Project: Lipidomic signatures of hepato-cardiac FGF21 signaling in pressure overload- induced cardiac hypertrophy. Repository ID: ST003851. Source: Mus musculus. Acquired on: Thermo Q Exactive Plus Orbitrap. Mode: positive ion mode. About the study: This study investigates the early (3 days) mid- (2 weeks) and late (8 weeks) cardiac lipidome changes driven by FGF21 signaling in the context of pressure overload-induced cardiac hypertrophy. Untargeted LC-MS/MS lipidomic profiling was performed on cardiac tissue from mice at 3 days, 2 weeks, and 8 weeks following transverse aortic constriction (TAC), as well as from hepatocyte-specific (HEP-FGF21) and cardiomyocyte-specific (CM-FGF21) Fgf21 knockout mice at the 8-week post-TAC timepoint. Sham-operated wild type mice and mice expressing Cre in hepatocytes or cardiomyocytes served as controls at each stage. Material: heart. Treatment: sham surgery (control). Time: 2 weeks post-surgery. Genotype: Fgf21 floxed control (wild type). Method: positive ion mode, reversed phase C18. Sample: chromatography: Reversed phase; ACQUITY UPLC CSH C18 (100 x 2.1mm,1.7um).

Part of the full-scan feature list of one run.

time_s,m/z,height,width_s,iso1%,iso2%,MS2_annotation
994,936.8374,7.2e6,6,69,-,
994,886.8228,6.7e6,6,64,20,
994,988.8684,2.8e6,6,67,-,
996,962.8524,6.0e6,8,68,-,
996,910.8219,5.0e6,6,63,-,
998,878.8152,2.1e8,8,56,17,
998,904.8279,2.0e8,8,49,17,
998,930.8459,8.9e7,8,65,22,
998,852.8015,5.5e7,8,57,-,
998,956.8618,5.0e7,8,67,23,TG 58:4; C61H110O6 [M+NH4]+
998,956.8392,1.2e7,10,-,-,
998,974.9090,1.2e7,8,68,25,
998,948.8925,1.2e7,8,65,22,
998,946.8784,1.1e7,8,62,-,C60H116NO6+
998,920.8633,1.1e7,8,66,-,C58H114NO6+
998,988.9250,6.5e6,8,79,27,
998,962.9092,6.2e6,8,73,27,
998,972.8943,6.2e6,8,68,29,
998,1000.9253,5.4e6,8,64,-,
998,932.8309,4.5e6,8,19,-,
998,1014.9407,4.0e6,8,68,28,
998,894.8482,3.6e6,8,69,-,
998,998.9101,3.2e6,10,63,-,
998,577.5186,2.8e6,8,43,-,
998,1026.9408,2.7e6,10,67,-,
998,958.8456,2.5e6,10,-,-,
1000,982.8779,1.1e7,8,70,-,
1000,938.8518,3.8e6,8,67,-,
1000,1032.8943,2.6e6,8,74,-,
1000,912.8361,2.5e6,13,61,-,
1002,1006.8788,5.4e6,8,73,-,TG 62:7; C65H112O6 [M+NH4]+
1004,918.8483,6.3e6,9,65,-,TG 55:2; C58H108O6 [M+NH4]+
1004,892.8330,3.6e6,9,60,-,TG 53:1; C56H106O6 [M+NH4]+
1006,888.8380,6.5e6,9,63,19,
1006,862.8224,5.4e6,9,62,-,
1006,944.8639,5.0e6,6,66,-,C60H114NO6+
1006,970.8793,2.0e6,9,74,-,TG 59:4; C62H112O6 [M+NH4]+
1009,914.8534,5.0e6,9,65,22,
1009,990.8842,2.4e6,9,78,-,
1011,964.8684,5.6e6,6,71,-,
